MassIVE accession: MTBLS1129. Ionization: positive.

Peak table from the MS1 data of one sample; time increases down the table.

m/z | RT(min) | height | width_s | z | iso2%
116.511 | 0.68 | 3.9e3 | 4 | - | -
136.014 | 0.68 | 3.2e4 | 3 | - | -
130.050 | 0.68 | 1.9e4 | 4 | - | -
232.010 | 0.68 | 7.5e3 | 4 | - | -
288.962 | 0.68 | 7.4e3 | 2 | - | -
269.529 | 0.68 | 6.5e3 | 3 | 2 | -
223.029 | 0.68 | 6.1e3 | 4 | 2 | -
172.013 | 0.68 | 4.6e3 | 2 | 2 | -
296.027 | 0.68 | 3.9e3 | 3 | - | -
250.025 | 0.69 | 7.8e3 | 2 | - | -
255.003 | 0.69 | 7.4e3 | 3 | - | -
278.024 | 0.69 | 5.4e3 | 2 | - | -
158.153 | 0.69 | 5.4e3 | 4 | 3 | -
125.516 | 0.69 | 5.1e3 | 4 | - | -
343.019 | 0.69 | 4.8e3 | 2 | - | -
290.134 | 0.70 | 1.1e4 | 4 | - | -
241.156 | 0.70 | 7.9e3 | 4 | - | -
273.038 | 0.70 | 5.0e3 | 3 | - | -
241.153 | 0.70 | 7.4e3 | 3 | 1 | -
223.032 | 0.70 | 6.2e3 | 5 | - | -
345.030 | 0.71 | 4.7e3 | 11 | - | -
128.951 | 0.72 | 1.8e4 | 309 | - | -
227.066 | 0.73 | 5.8e3 | 4 | - | -
404.015 | 0.74 | 5.1e3 | 10 | - | -
255.945 | 0.76 | 4.8e3 | 7 | - | -
203.034 | 0.77 | 5.7e3 | 10 | - | -
255.942 | 0.77 | 4.6e3 | 8 | - | -
218.977 | 0.77 | 4.8e3 | 6 | - | -
118.122 | 0.78 | 6.1e3 | 13 | - | -
206.048 | 0.79 | 1.5e4 | 5 | 1 | -
218.980 | 0.81 | 5.3e3 | 5 | - | -
180.539 | 0.82 | 4.9e3 | 5 | - | -
181.025 | 0.82 | 8.2e3 | 4 | - | -
364.064 | 0.83 | 9.9e3 | 9 | - | -
196.986 | 0.83 | 6.0e3 | 7 | - | -
291.987 | 0.83 | 3.9e3 | 7 | - | -
203.008 | 0.83 | 1.5e4 | 4 | - | -
313.051 | 0.83 | 1.2e4 | 6 | 1 | -
192.008 | 0.83 | 8.0e3 | 6 | - | -
380.996 | 0.83 | 7.0e3 | 6 | - | -
424.101 | 0.83 | 5.3e3 | 10 | 1 | -
412.982 | 0.83 | 4.6e3 | 6 | - | -
346.019 | 0.84 | 9.0e3 | 6 | - | -
171.534 | 0.84 | 2.0e4 | 6 | 2 | -
347.039 | 0.84 | 8.1e3 | 6 | - | -
210.018 | 0.84 | 7.2e3 | 6 | - | -
113.034 | 0.85 | 2.9e4 | 6 | - | -
162.528 | 0.85 | 1.4e4 | 6 | - | -
280.092 | 0.85 | 5.0e3 | 6 | - | -
405.058 | 0.85 | 4.2e3 | 3 | 2 | -
464.097 | 0.85 | 8.6e3 | 3 | 1 | -
95.049 | 0.86 | 3.3e4 | 4 | 1 | -
283.024 | 0.86 | 1.0e4 | 5 | - | -
118.065 | 0.86 | 9.4e3 | 4 | - | -
121.064 | 0.86 | 8.2e3 | 4 | - | -
91.054 | 0.87 | 3.3e4 | 4 | 1 | -
266.033 | 0.87 | 3.2e4 | 4 | - | -
317.997 | 0.87 | 7.5e3 | 4 | 1 | -
401.100 | 0.87 | 6.0e3 | 3 | - | -
220.026 | 0.87 | 5.5e3 | 6 | - | -
322.076 | 0.91 | 1.6e4 | 5 | - | -
344.058 | 0.91 | 1.6e4 | 6 | - | -
360.024 | 0.91 | 1.3e4 | 6 | 1 | -
180.516 | 0.91 | 9.2e3 | 6 | - | -
279.092 | 0.91 | 8.2e3 | 37 | - | -
173.030 | 0.92 | 8.1e3 | 4 | - | -
304.066 | 0.92 | 6.3e3 | 5 | 1 | -
272.960 | 0.92 | 5.9e3 | 3 | - | -
464.072 | 0.92 | 4.7e3 | 2 | - | -
247.051 | 0.92 | 4.3e3 | 2 | - | -
202.038 | 0.92 | 4.2e3 | 3 | - | -
189.007 | 0.92 | 3.0e4 | 3 | - | -
132.102 | 0.92 | 2.0e4 | 3 | 1 | -
86.096 | 0.92 | 2.0e4 | 3 | 1 | -
216.053 | 0.92 | 1.8e4 | 3 | 1 | -
189.521 | 0.92 | 9.4e3 | 6 | - | -
378.033 | 0.92 | 4.9e3 | 7 | - | -
205.064 | 0.93 | 9.3e3 | 4 | - | -
249.152 | 0.94 | 6.6e3 | 8 | - | -
236.995 | 0.95 | 4.2e3 | 4 | - | -
218.977 | 0.96 | 4.1e3 | 10 | - | -
160.986 | 0.96 | 1.0e4 | 19 | - | -
255.945 | 0.96 | 5.7e3 | 8 | - | -
236.070 | 0.97 | 1.8e4 | 6 | - | -
118.122 | 0.97 | 5.3e3 | 5 | - | -
176.038 | 0.97 | 1.4e4 | 3 | - | -
409.198 | 0.97 | 7.1e3 | 4 | 2 | -
236.999 | 0.98 | 3.9e3 | 2 | - | -
300.006 | 1.00 | 6.8e3 | 4 | - | -
275.090 | 1.00 | 5.9e3 | 2 | - | -
347.149 | 1.00 | 1.3e4 | 3 | 1 | -
301.143 | 1.00 | 1.2e4 | 3 | - | -
319.154 | 1.00 | 9.9e3 | 2 | - | -
470.184 | 1.00 | 6.7e3 | 3 | 1 | -
399.109 | 1.00 | 6.4e3 | 3 | - | -
364.137 | 1.00 | 4.5e3 | 3 | - | -
86.096 | 1.01 | 3.0e4 | 2 | 1 | -
234.065 | 1.01 | 8.1e3 | 3 | - | -
200.077 | 1.01 | 6.8e3 | 4 | - | -
429.550 | 1.01 | 4.0e3 | 5 | 2 | -
88.952 | 1.02 | 2.5e4 | 1 | - | -
198.940 | 1.02 | 1.8e4 | 1 | - | -
276.067 | 1.02 | 1.6e4 | 1 | - | -
91.054 | 1.02 | 1.3e4 | 2 | - | -
77.038 | 1.02 | 1.2e4 | 2 | - | -
231.910 | 1.02 | 1.0e4 | 2 | - | -
280.096 | 1.02 | 1.0e4 | 3 | - | -
258.947 | 1.02 | 5.9e3 | 2 | - | -
101.950 | 1.02 | 4.4e3 | 8 | - | -
199.188 | 1.02 | 4.4e3 | 68 | - | -
232.029 | 1.02 | 4.2e3 | 3 | - | -
432.553 | 1.02 | 4.1e3 | 2 | - | -
216.951 | 1.02 | 3.8e3 | 2 | - | -
255.942 | 1.03 | 6.1e3 | 4 | - | -
635.135 | 1.03 | 1.8e4 | 5 | - | -
385.128 | 1.04 | 1.8e4 | 6 | 1 | -
170.065 | 1.04 | 6.8e3 | 6 | - | -
136.064 | 1.04 | 5.4e3 | 2 | - | -
673.082 | 1.04 | 5.3e3 | 5 | 1 | -
355.075 | 1.04 | 2.2e4 | 4 | - | -
298.571 | 1.04 | 1.8e4 | 4 | 2 | -
275.569 | 1.04 | 1.4e4 | 4 | - | -
269.566 | 1.04 | 6.8e3 | 5 | 1 | -
202.373 | 1.04 | 4.4e3 | 4 | - | -
637.129 | 1.04 | 4.2e3 | 5 | 1 | -
327.056 | 1.05 | 2.5e4 | 6 | 2 | -
337.041 | 1.05 | 1.9e4 | 5 | 2 | -
538.126 | 1.05 | 1.3e4 | 4 | 1 | 13
307.400 | 1.05 | 1.1e4 | 3 | - | -
217.707 | 1.05 | 1.0e4 | 5 | - | -
353.017 | 1.05 | 8.7e3 | 4 | 2 | -
338.040 | 1.05 | 6.2e3 | 6 | 2 | -
267.059 | 1.05 | 5.9e3 | 3 | - | -
394.015 | 1.05 | 5.6e3 | 5 | 2 | -
242.562 | 1.05 | 5.3e3 | 5 | - | -
689.052 | 1.05 | 5.2e3 | 5 | 1 | 21
636.137 | 1.05 | 4.6e3 | 5 | - | -
261.537 | 1.05 | 3.9e3 | 3 | - | -
318.068 | 1.05 | 2.3e4 | 4 | 2 | -
130.050 | 1.05 | 2.0e4 | 4 | - | -
334.043 | 1.05 | 9.8e3 | 5 | 2 | -
319.068 | 1.05 | 9.1e3 | 3 | 2 | -
409.086 | 1.05 | 7.5e3 | 4 | - | -
412.989 | 1.05 | 6.2e3 | 5 | 2 | -
328.054 | 1.05 | 4.4e3 | 6 | 2 | -
236.070 | 1.09 | 2.1e4 | 3 | - | -
271.154 | 1.09 | 6.2e3 | 3 | - | -
189.007 | 1.10 | 9.3e3 | 3 | 1 | -
375.222 | 1.12 | 4.2e3 | 4 | 1 | -
271.151 | 1.13 | 7.7e3 | 2 | 2 | -
218.974 | 1.13 | 4.4e3 | 2 | - | -
271.154 | 1.14 | 7.8e3 | 5 | 2 | -
111.010 | 1.15 | 4.6e3 | 75 | - | -
311.124 | 1.16 | 5.3e3 | 5 | - | -
257.979 | 1.17 | 6.0e3 | 6 | - | -
272.933 | 1.17 | 4.8e3 | 8 | - | -
185.023 | 1.18 | 5.7e3 | 12 | - | -
184.002 | 1.18 | 5.1e3 | 17 | - | -
279.092 | 1.20 | 6.0e3 | 3 | - | -
218.974 | 1.21 | 4.7e3 | 4 | - | -
236.999 | 1.21 | 4.4e3 | 13 | - | -
185.115 | 1.22 | 5.6e3 | 2 | - | -
195.963 | 1.23 | 5.7e3 | 41 | - | -
231.904 | 1.23 | 4.9e3 | 3 | - | -
159.968 | 1.24 | 1.1e4 | 75 | - | -
154.990 | 1.24 | 6.2e3 | 167 | - | -
129.979 | 1.24 | 3.9e3 | 15 | - | -
136.062 | 1.25 | 3.2e4 | 5 | - | -
289.927 | 1.25 | 4.1e3 | 51 | - | -
290.086 | 1.25 | 1.9e4 | 5 | 1 | -
257.979 | 1.26 | 6.2e3 | 4 | - | -
257.069 | 1.26 | 4.5e3 | 3 | 2 | -
141.959 | 1.28 | 3.1e4 | 77 | - | -
348.069 | 1.28 | 5.1e3 | 7 | 1 | -
218.977 | 1.28 | 4.8e3 | 19 | - | -
279.092 | 1.30 | 6.4e3 | 6 | - | -
218.142 | 1.31 | 2.9e4 | 3 | - | -
249.052 | 1.31 | 4.3e3 | 4 | - | -
218.974 | 1.31 | 4.3e3 | 2 | - | -
130.967 | 1.32 | 1.6e4 | 77 | - | -
255.945 | 1.32 | 8.9e3 | 20 | - | -
220.023 | 1.32 | 6.0e3 | 23 | - | -
272.933 | 1.34 | 5.2e3 | 6 | - | -
158.961 | 1.36 | 7.9e3 | 26 | - | -
279.096 | 1.36 | 5.6e3 | 5 | - | -
257.975 | 1.37 | 7.1e3 | 9 | - | -
176.554 | 1.37 | 4.5e3 | 25 | - | -
185.115 | 1.37 | 5.9e3 | 4 | - | -
126.990 | 1.37 | 4.3e3 | 21 | - | -
236.070 | 1.38 | 3.0e4 | 29 | - | -
110.008 | 1.38 | 3.0e4 | 76 | - | -
185.559 | 1.38 | 4.0e3 | 28 | - | -
272.936 | 1.39 | 4.7e3 | 6 | - | -
257.979 | 1.39 | 6.5e3 | 7 | - | -
236.999 | 1.39 | 4.2e3 | 5 | - | -
231.907 | 1.40 | 5.5e3 | 5 | - | -
279.092 | 1.45 | 5.8e3 | 4 | - | -
309.042 | 1.46 | 7.7e3 | 9 | - | -
370.029 | 1.47 | 5.3e3 | 6 | - | -
306.080 | 1.47 | 1.9e4 | 7 | - | -
